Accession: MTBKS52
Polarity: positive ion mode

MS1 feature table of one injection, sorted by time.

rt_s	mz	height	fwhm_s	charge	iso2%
4	159.969	9.1e0	10	-	-
5	112.960	1.1e1	8	-	-
8	158.008	7.5e0	4	-	-
10	258.880	1.0e1	3	-	-
10	140.962	8.1e0	7	-	-
11	149.955	8.6e0	7	-	-
13	111.028	8.1e0	6	-	-
14	128.955	4.0e1	31	-	-
15	142.965	1.9e1	3	-	-
16	143.960	1.9e1	14	-	-
17	118.947	1.2e1	4	-	-
17	135.949	1.9e1	9	-	-
20	130.971	4.2e1	6	-	-
21	114.968	9.9e0	5	-	-
23	115.974	8.1e0	6	-	-
24	159.969	8.1e0	3	-	-
25	143.966	2.2e1	9	-	-
26	113.966	5.5e1	15	-	-
26	135.949	1.3e1	4	-	-
26	184.983	7.4e0	4	-	-
27	258.882	1.1e1	4	-	-
27	186.962	2.1e1	3	-	-
28	102.094	2.0e1	7	-	-
30	139.967	1.6e1	4	-	-
30	107.953	1.1e1	7	-	-
31	135.945	1.4e1	8	-	-
31	258.889	9.9e0	4	-	-
33	102.094	1.8e1	11	-	-
33	143.962	1.8e1	4	-	-
34	112.965	8.1e0	4	-	-
36	159.966	7.1e0	6	-	-
37	135.951	1.9e1	3	-	-
37	114.969	9.1e0	5	-	-
39	186.968	1.7e1	5	-	-
39	155.005	1.5e1	5	-	-
40	130.971	3.0e1	4	-	-
40	258.893	1.0e1	5	-	-
42	412.928	6.1e1	3	-	-
42	525.909	6.0e1	3	-	-
42	555.863	4.3e1	4	-	-
42	610.893	3.4e1	4	-	-
42	483.863	3.0e1	4	-	-
42	753.876	2.6e1	3	-	-
42	297.945	2.5e1	3	-	-
42	271.952	2.4e1	4	-	-
42	582.902	2.3e1	3	-	-
42	683.832	1.9e1	3	-	-
42	699.874	1.7e1	2	-	-
42	470.915	1.2e1	3	-	-
43	441.884	5.0e1	3	-	-
43	450.903	4.1e1	3	-	-
43	611.903	4.0e1	3	-	-
43	556.873	3.8e1	2	-	-
43	700.808	3.6e1	3	-	-
43	116.990	3.2e1	3	-	-
43	110.267	2.9e1	3	-	-
43	244.878	2.9e1	4	-	-
43	127.027	2.3e1	3	-	-
43	156.019	2.1e1	3	-	-
43	153.037	1.8e1	5	-	-
43	788.851	8.0e0	3	-	-
43	215.919	4.5e1	3	-	-
43	301.904	3.5e1	3	-	-
43	115.992	3.2e1	4	-	-
43	454.900	2.8e1	4	-	-
43	752.869	2.1e1	4	-	-
43	149.954	2.0e1	5	-	-
43	786.849	1.4e1	4	-	-
44	256.946	4.0e1	4	-	-
44	105.006	3.0e1	3	-	-
44	151.951	1.6e1	4	-	-
46	512.785	5.4e1	3	-	-
46	1157.488	5.2e1	3	-	-
46	990.550	3.4e1	3	-	-
47	594.757	5.9e1	3	-	-
47	932.595	5.5e1	2	-	-
47	1370.392	5.0e1	2	-	-
47	1102.527	3.1e1	5	-	-
47	936.560	4.9e1	3	-	-
47	1022.530	4.1e1	3	-	-
48	1192.446	4.1e1	3	-	-
48	782.643	3.2e1	3	-	-
49	336.953	5.4e1	2	-	-
49	468.749	3.4e1	2	-	-
50	116.038	3.5e1	3	-	-
51	186.021	6.0e1	3	-	-
51	261.043	2.4e1	3	-	-
51	434.922	2.1e1	3	-	-
52	149.070	4.9e1	3	-	-
52	203.060	5.4e1	4	-	-
53	249.039	3.2e1	5	-	-
53	564.225	5.1e1	2	-	-
56	836.139	5.1e1	4	-	-
56	527.161	5.8e1	3	-	-
56	161.094	3.4e1	4	-	-
57	836.153	3.7e1	3	-	-
57	686.257	3.5e1	2	-	-
57	503.222	3.2e1	3	-	-
57	354.117	2.9e1	4	-	-
57	740.158	2.7e1	4	-	-
57	143.034	2.1e1	3	-	-
57	106.055	1.5e1	4	-	-
57	275.998	6.0e1	3	-	-
57	136.063	5.5e1	3	-	-
57	414.054	4.2e1	3	-	-
57	152.061	3.9e1	2	-	-
57	175.115	1.7e1	5	-	-
58	805.187	2.6e1	4	-	-
58	1201.268	2.4e1	4	-	-
58	337.088	5.8e1	5	-	-
59	495.026	3.3e1	3	-	-
59	368.017	2.2e1	6	-	-
59	369.006	1.1e1	5	-	-
59	664.127	1.1e1	2	-	-
59	531.068	3.5e1	6	-	-
59	499.112	3.0e1	5	-	-
60	460.206	5.1e1	4	-	-
60	530.072	1.3e1	4	-	-
60	383.898	8.8e0	3	-	-
61	205.960	2.9e1	5	-	-
61	102.053	1.8e1	4	-	-
61	219.026	1.1e1	3	-	-
61	212.850	9.1e0	3	-	-
61	277.121	1.3e1	8	-	-
62	321.968	2.9e1	4	-	-
63	229.973	2.2e1	4	-	-
63	285.925	1.3e1	5	-	-
63	184.082	1.4e1	5	-	-
64	105.114	1.4e1	7	-	-
64	261.047	2.1e1	5	-	-
64	233.981	1.2e1	4	-	-
65	277.036	4.7e1	6	-	-
65	141.959	2.1e1	3	-	-
66	543.130	2.9e1	4	-	-
66	333.972	1.3e1	3	-	-
66	291.018	1.2e1	5	-	-
66	254.982	1.1e1	4	-	-
66	189.952	8.4e0	4	-	-
66	229.979	1.5e1	3	-	-
66	495.026	1.3e1	5	-	-
66	187.971	8.1e0	3	-	-
67	231.975	2.1e1	4	-	-
67	127.038	1.2e1	6	-	-
67	205.955	3.6e1	11	-	-
67	321.966	3.2e1	3	-	-
67	348.074	2.8e1	3	-	-
67	334.976	2.0e1	6	-	-
68	115.043	1.8e1	13	-	-
68	101.024	1.0e1	5	-	-
68	383.088	2.2e1	5	-	-
68	215.974	8.1e0	6	-	-
68	105.109	7.7e0	2	-	-
69	325.047	3.8e1	3	-	-
70	276.125	3.4e1	7	-	-
70	277.042	2.8e1	5	-	-
70	130.971	2.0e1	4	-	-
71	113.968	2.8e1	4	-	-
71	259.973	1.5e1	8	-	-
73	114.974	1.6e1	7	-	-
73	102.094	1.4e1	12	-	-
73	158.966	2.9e1	4	-	-
73	134.046	8.1e0	7	-	-
74	127.043	1.2e1	7	-	-
74	142.963	8.1e0	4	-	-
74	277.102	3.5e1	5	-	-
75	126.968	7.1e0	5	-	-
75	130.972	1.9e1	2	-	-
77	145.967	2.3e1	5	-	-
77	128.959	2.0e1	4	-	-
77	460.216	1.8e1	4	-	-
77	147.073	1.1e1	6	-	-
77	157.020	2.0e1	4	-	-
78	112.050	2.3e1	2	-	-
78	365.105	1.4e1	6	-	-
78	133.060	1.4e1	2	-	-
78	277.036	5.4e1	3	-	-
78	136.062	4.7e1	3	-	-
78	152.059	1.9e1	4	-	-
79	113.966	3.2e1	8	-	-
79	157.010	1.4e1	4	-	-
79	124.039	2.0e1	4	-	-
80	141.961	5.2e1	19	-	-
81	227.024	1.6e1	4	-	-
81	141.020	1.4e1	3	-	-
81	185.954	8.4e0	6	-	-
82	299.970	8.1e0	5	-	-
82	104.103	1.4e1	3	-	-
83	290.140	9.1e0	6	-	-
83	128.952	2.4e1	10	-	-
84	102.093	1.5e1	8	-	-
84	259.969	8.1e0	3	-	-
84	115.041	8.1e0	4	-	-
85	268.965	8.1e0	6	-	-
85	104.056	2.9e1	4	-	-
85	158.967	2.8e1	9	-	-
85	261.059	1.5e1	4	-	-
85	118.945	9.1e0	4	-	-
86	102.056	1.1e1	5	-	-
86	155.006	7.1e0	2	-	-
87	349.072	1.2e1	3	-	-
